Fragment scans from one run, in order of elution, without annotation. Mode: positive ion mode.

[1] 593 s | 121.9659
103.9295:4 121.9654:100

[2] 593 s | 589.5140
248.9087:7 256.1226:6 283.1359:6 283.2695:7 290.2039:7 291.2122:6 293.2840:6 294.1905:9 300.2441:8 310.3027:6 331.9499:8 438.6829:9 462.9998:6 483.8721:6 527.3185:5 527.3889:5 531.2840:7 550.5817:5 550.9866:7 570.5366:6 586.5641:7 586.9215:5 587.2637:6 587.4155:33 587.4724:9 587.5558:38 589.5128:100

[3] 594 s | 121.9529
103.9552:100 105.8907:59

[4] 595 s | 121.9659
121.9648:100 122.0756:3 122.0953:5

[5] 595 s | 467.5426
111.1203:11 133.0851:9 143.0635:8 228.1996:9 242.2815:6 286.0609:6 327.0261:6 368.3278:12 409.1994:8 464.2535:6 464.4052:10 464.5168:8 467.5402:100

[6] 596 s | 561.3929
126.0683:8 309.3282:8 311.3127:4 319.1380:4 383.6639:5 384.2265:7 401.9229:7 414.9878:3 415.2277:4 416.1654:5 430.5228:5 457.2825:6 516.3192:4 516.3613:7 558.4521:11 558.5323:3 559.3826:100 559.5115:13 559.8619:4 561.3916:19

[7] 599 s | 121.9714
101.0746:100

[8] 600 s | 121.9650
121.9659:100 122.0654:2 122.0986:3

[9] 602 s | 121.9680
121.0774:3 121.9652:100 122.0648:3 122.0978:12

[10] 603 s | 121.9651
121.0191:1 121.9657:100 122.0682:2 122.0978:8

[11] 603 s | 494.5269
80.9446:40 102.0866:42 170.9765:72 213.1545:70 232.1340:80 233.0293:75 270.3157:60 274.7948:78 283.2515:57 325.9890:52 363.7245:55 367.1848:42 380.8967:70 385.8053:50 428.9958:62 454.3193:40 457.3364:100 492.3553:72 492.5665:42 492.9905:42

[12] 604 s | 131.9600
80.9410:6 86.0967:37 88.0500:10 121.9668:100

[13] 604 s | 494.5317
87.0434:34 98.9737:30 153.1224:24 175.1489:30 187.0376:28 234.0198:51 241.9970:24 242.2390:24 268.9582:28 327.0039:34 397.7980:38 450.9977:20 453.3265:28 475.3831:55 492.5490:100

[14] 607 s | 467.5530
98.0666:100 121.1006:74 147.0806:60 162.9948:63 242.2848:69 243.2942:74 261.1395:60 323.2038:51 374.1223:54 380.1358:77 420.2416:63 450.1778:57 464.5105:57

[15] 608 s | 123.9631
83.0623:18 84.0426:9 84.0540:8 107.0601:8 123.9637:100

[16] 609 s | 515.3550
143.0318:6 162.9956:4 166.1258:6 179.1013:6 228.2223:4 233.0221:6 248.9520:5 256.2564:4 343.1350:7 411.2629:6 450.1617:4 451.2586:5 452.8737:5 470.3318:4 513.3407:5 513.3959:4 513.6141:9 515.3591:100

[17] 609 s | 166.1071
83.0599:4 84.0446:8 124.0861:100 125.0848:19 126.0685:7 148.0862:11 149.0841:12

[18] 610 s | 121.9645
80.9412:5 103.9576:3 121.9659:100

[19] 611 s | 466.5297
148.0120:56 160.1232:50 176.9783:34 239.1016:42 298.9742:100 300.9443:38 303.1796:42 328.9965:66 342.0876:44 348.9253:62 354.9843:32 449.1749:52 464.2243:42 464.3123:44 464.9843:38

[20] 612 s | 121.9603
121.0791:4 121.9654:100 122.0711:3 122.0943:4

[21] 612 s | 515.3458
228.0411:7 254.1391:9 274.2823:5 335.1449:8 369.2226:6 383.0356:7 388.1892:5 401.2177:6 443.1055:6 444.9968:6 469.3069:6 472.3400:11 474.9656:8 513.3484:7 515.3526:100

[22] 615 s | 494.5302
109.1015:4 120.0871:5 158.9620:4 187.0319:3 213.0858:5 242.2865:3 270.2782:14 271.3247:5 287.1591:3 289.8230:3 421.2049:3 453.3434:3 471.8065:3 472.9644:3 476.4008:3 492.5458:7 494.5328:100

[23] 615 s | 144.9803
121.9654:100 122.9672:3 123.9638:2 131.9607:15 144.9808:24

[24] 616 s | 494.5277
98.9817:2 102.0902:2 149.1300:2 158.9648:2 167.1115:2 242.2480:3 243.2895:3 256.2664:2 270.2759:2 275.8117:3 285.2997:2 301.1635:2 325.1636:2 350.2268:2 419.8104:3 427.3283:3 448.7753:3 450.9893:2 471.8179:2 472.8694:2 488.8448:2 489.8108:2 491.4779:3 492.0459:2 492.3812:2 492.5554:4 494.5343:100

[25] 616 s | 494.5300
116.1084:47 134.0435:51 172.1120:40 184.8904:56 215.0925:47 242.2432:98 242.2788:100 257.2819:53 270.2861:49 284.2647:93 289.1284:53 309.2228:51 311.9374:73 364.9964:78 368.9813:58 372.2115:78 381.2997:42 391.3064:47 411.0025:40 453.3275:64 454.3441:60 455.3243:82 489.8087:44 491.3584:44

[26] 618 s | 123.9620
83.0594:10 122.0893:4 123.9636:100

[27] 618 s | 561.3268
87.0445:4 117.0894:9 126.0646:12 190.0143:4 282.2813:13 344.6759:6 490.9615:6 491.0455:5 509.4654:8 515.3193:12 516.9929:4 519.2623:7 522.9503:5 559.0222:4 559.3811:91 559.5115:31 561.3268:100

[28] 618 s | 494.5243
162.9944:2 180.1755:2 187.0372:7 242.2508:3 243.2872:2 256.2676:4 270.2806:9 283.1790:2 342.8437:2 349.1754:2 425.0227:2 450.3716:2 450.9980:2 453.2894:2 454.2959:2 454.3436:2 491.5824:2 492.5631:5 494.5302:100

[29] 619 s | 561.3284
87.0448:12 90.9740:5 137.0984:6 163.0007:7 195.1201:8 279.1663:7 280.2321:14 327.1809:6 334.9505:6 345.2331:7 415.0161:18 415.2202:6 427.1504:6 445.2696:5 502.4337:6 515.3228:6 516.3138:6 517.3477:6 517.5247:7 558.4603:20 559.1537:6 559.3743:100 559.5166:59

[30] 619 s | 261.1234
90.9765:100 150.0844:64

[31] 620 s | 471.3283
101.0646:5 226.8932:4 236.9864:5 305.2834:6 347.2798:6 402.9731:4 410.2535:4 425.0144:4 467.6937:4 468.4597:4 468.5392:12 469.1915:4 469.2706:5 469.3190:3 469.3773:7 469.4099:8 471.3299:100

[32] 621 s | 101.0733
100.0780:3 100.2228:3 100.9797:2 101.0700:100

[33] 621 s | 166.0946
80.9449:4 83.0595:4 122.9588:3 124.0852:58 125.0918:3 126.0685:5 149.0800:6 150.0619:3 164.0744:3 166.0970:100

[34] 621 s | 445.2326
132.9702:22 133.0820:12 187.0344:11 273.1615:16 341.1985:13 343.2253:18 399.2375:50 442.4070:24 443.2957:84 443.3310:100 443.4151:17

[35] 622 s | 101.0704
100.0918:5 101.0708:100

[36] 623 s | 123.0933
83.0644:10 105.9503:7 123.0912:100

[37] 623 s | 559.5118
87.0444:7 116.9813:6 125.0933:5 184.8830:5 283.2650:6 392.2203:5 457.2879:5 491.1566:4 493.1127:5 495.2812:5 515.3060:13 519.0183:8 523.8839:8 527.3455:8 556.3895:5 556.5096:6 557.4886:5 559.5175:100

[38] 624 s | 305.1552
91.0510:8 155.9642:6 169.0310:6 170.0315:5 189.9891:7 212.2342:11 243.1253:8 250.1418:5 303.1415:29 305.1544:100

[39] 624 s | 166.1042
83.0609:11 124.0856:100 125.0703:8

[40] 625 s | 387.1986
151.0095:8 181.9473:5 216.9285:7 339.2527:8 341.1884:8 341.2650:11 385.2539:12 387.2018:100

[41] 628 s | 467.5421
162.9850:69 242.2833:72 271.1645:83 321.1721:76 328.0937:100 400.9999:97 452.2720:83 464.3066:86 464.5236:90

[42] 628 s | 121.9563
82.0522:83 106.7183:100

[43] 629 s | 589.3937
105.0053:37 168.0307:15 174.1486:20 175.1369:38 243.1813:32 270.7007:22 272.2020:16 302.1631:15 407.2964:23 418.9020:18 436.9771:18 479.3276:19 481.3361:19 518.9988:15 521.3524:20 523.0327:16 530.4142:17 559.8212:33 569.0063:19 569.4308:22 572.5280:21 586.4308:22 587.2985:23 587.4086:49 587.4545:37 587.5052:47 587.5487:100

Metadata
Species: Homo sapiens
Instrument: maXis
Study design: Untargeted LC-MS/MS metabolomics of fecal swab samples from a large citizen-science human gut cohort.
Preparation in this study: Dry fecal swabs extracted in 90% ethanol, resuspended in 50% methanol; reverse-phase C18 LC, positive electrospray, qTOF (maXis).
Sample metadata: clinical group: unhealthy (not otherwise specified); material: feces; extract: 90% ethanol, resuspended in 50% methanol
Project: AmericanGut3K dataset
Tags: Fecal
Repository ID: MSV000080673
